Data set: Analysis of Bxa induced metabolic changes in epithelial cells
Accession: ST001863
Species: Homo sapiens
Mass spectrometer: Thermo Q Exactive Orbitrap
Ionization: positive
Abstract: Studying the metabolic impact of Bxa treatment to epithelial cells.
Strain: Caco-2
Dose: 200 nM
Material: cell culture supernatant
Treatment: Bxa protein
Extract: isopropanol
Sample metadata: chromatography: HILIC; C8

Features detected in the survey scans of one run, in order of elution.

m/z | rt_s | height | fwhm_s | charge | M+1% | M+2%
296.943 | 444 | 4.1e4 | 5 | - | - | -
227.161 | 444 | 2.2e4 | 2 | - | - | -
173.453 | 444 | 2.0e4 | 4 | - | - | -
226.960 | 445 | 1.1e5 | 4 | - | - | -
600.883 | 445 | 5.3e4 | 5 | - | - | -
362.941 | 445 | 5.1e4 | 4 | - | - | -
226.964 | 445 | 4.4e4 | 3 | - | - | -
226.936 | 445 | 3.0e4 | 5 | - | - | -
430.939 | 445 | 2.5e4 | 4 | - | - | -
362.946 | 445 | 2.5e4 | 2 | - | - | -
173.454 | 445 | 2.0e4 | 4 | - | - | -
430.900 | 445 | 5.4e4 | 5 | - | - | -
362.915 | 445 | 5.1e4 | 6 | - | - | -
158.961 | 445 | 4.9e4 | 3 | - | - | -
663.058 | 445 | 2.6e4 | 2 | 1 | 30 | -
226.744 | 445 | 1.8e4 | 3 | - | - | -
158.967 | 445 | 4.2e4 | 5 | - | - | -
641.076 | 445 | 2.8e4 | 3 | 1 | 28 | -
102.128 | 446 | 7.6e4 | 2 | - | - | -
619.094 | 446 | 3.3e4 | 4 | 1 | 24 | 19
294.950 | 446 | 1.9e4 | 3 | - | - | -
192.063 | 447 | 1.9e4 | 4 | - | - | -
196.170 | 447 | 1.3e5 | 3 | - | - | -
232.115 | 447 | 1.8e4 | 7 | - | - | -
74.096 | 448 | 1.0e5 | 2 | - | - | -
250.178 | 448 | 5.1e4 | 4 | 1 | 12 | -
162.050 | 448 | 3.4e4 | 1 | - | - | -
451.216 | 448 | 2.2e4 | 2 | - | - | -
377.080 | 448 | 4.4e4 | 2 | - | - | -
355.098 | 448 | 4.0e4 | 2 | 1 | 14 | -
289.090 | 448 | 3.8e4 | 2 | 1 | 10 | -
445.067 | 448 | 3.0e4 | 2 | - | - | -
284.134 | 448 | 3.0e4 | 2 | - | - | -
446.260 | 448 | 2.2e4 | 2 | 1 | 24 | -
328.161 | 448 | 1.2e5 | 2 | 1 | 14 | -
333.116 | 448 | 1.1e5 | 2 | 1 | 11 | -
172.095 | 448 | 7.2e4 | 3 | - | - | -
495.242 | 448 | 3.8e4 | 2 | 1 | 18 | -
196.170 | 449 | 1.6e5 | 4 | - | - | -
171.084 | 449 | 8.2e4 | 1 | 1 | 8 | 14
490.286 | 449 | 4.4e4 | 2 | 1 | 21 | -
165.113 | 449 | 3.7e4 | 4 | 1 | 11 | -
202.180 | 449 | 3.4e4 | 3 | - | - | -
421.106 | 449 | 1.8e5 | 2 | 1 | 15 | -
399.124 | 449 | 8.3e4 | 2 | 1 | 13 | -
172.094 | 449 | 6.8e4 | 5 | - | - | -
557.081 | 449 | 4.1e4 | 2 | 1 | 17 | -
379.070 | 449 | 3.5e4 | 3 | 1 | 16 | -
447.058 | 449 | 2.0e4 | 3 | - | - | -
469.040 | 449 | 1.7e4 | 3 | - | - | -
421.168 | 449 | 1.8e5 | 2 | 1 | 16 | 4
465.132 | 449 | 1.2e5 | 2 | 1 | 17 | -
533.120 | 449 | 9.2e4 | 2 | 1 | 22 | -
443.150 | 449 | 6.8e4 | 2 | 1 | 19 | -
261.145 | 449 | 2.8e4 | 3 | - | - | -
601.107 | 449 | 2.6e4 | 2 | - | - | -
86.096 | 450 | 1.3e5 | 4 | - | - | -
174.124 | 450 | 1.1e5 | 2 | 1 | 8 | -
357.088 | 450 | 3.8e4 | 3 | 1 | 22 | -
534.313 | 450 | 3.7e4 | 2 | 1 | 24 | -
539.268 | 450 | 2.6e4 | 2 | - | - | -
274.201 | 450 | 2.5e4 | 3 | - | - | -
460.239 | 450 | 1.4e5 | 2 | 1 | 18 | -
465.195 | 450 | 1.1e5 | 2 | 1 | 18 | -
176.066 | 450 | 9.9e4 | 7 | - | - | -
487.177 | 450 | 3.6e4 | 2 | 1 | 19 | -
329.146 | 450 | 3.1e4 | 2 | 1 | 14 | -
351.128 | 450 | 2.5e4 | 2 | - | - | -
772.394 | 450 | 2.1e4 | 2 | - | - | -
373.110 | 450 | 1.8e4 | 2 | - | - | -
383.115 | 450 | 1.7e4 | 7 | - | - | -
569.975 | 450 | 1.7e5 | 7 | 1 | 14 | -
637.963 | 450 | 1.2e5 | 7 | 1 | 14 | -
705.950 | 450 | 7.9e4 | 2 | 1 | 16 | -
773.937 | 450 | 6.0e4 | 2 | 1 | 15 | -
141.066 | 451 | 2.9e4 | 2 | - | - | -
315.127 | 451 | 1.8e4 | 5 | - | - | -
451.102 | 451 | 1.7e4 | 6 | - | - | -
573.061 | 451 | 1.8e5 | 4 | 1 | 15 | 4
641.049 | 451 | 1.2e5 | 4 | 1 | 13 | -
709.036 | 451 | 6.3e4 | 4 | 1 | 19 | -
780.109 | 451 | 4.4e4 | 4 | 1 | 27 | -
777.023 | 451 | 3.8e4 | 5 | 1 | 24 | -
196.097 | 451 | 2.4e4 | 3 | - | - | -
644.135 | 451 | 1.9e5 | 4 | 1 | 22 | -
715.208 | 451 | 1.4e5 | 3 | 1 | 25 | 5
712.122 | 451 | 8.2e4 | 4 | 1 | 22 | -
783.195 | 451 | 7.9e4 | 3 | 1 | 23 | -
504.266 | 451 | 2.9e4 | 3 | 1 | 20 | -
713.665 | 451 | 2.5e4 | 3 | 2 | 50 | -
678.129 | 451 | 2.0e4 | 3 | 2 | 55 | -
747.659 | 451 | 1.9e4 | 3 | 2 | 68 | -
716.751 | 451 | 1.8e4 | 3 | - | - | -
440.173 | 452 | 8.7e4 | 4 | - | - | -
681.214 | 452 | 3.9e4 | 3 | 2 | 46 | -
645.678 | 452 | 3.8e4 | 3 | 2 | 62 | -
749.202 | 452 | 3.3e4 | 3 | 2 | 61 | -
611.684 | 452 | 2.7e4 | 3 | 2 | 44 | -
715.710 | 452 | 2.4e4 | 2 | - | - | -
750.745 | 452 | 2.3e4 | 3 | 2 | 58 | -
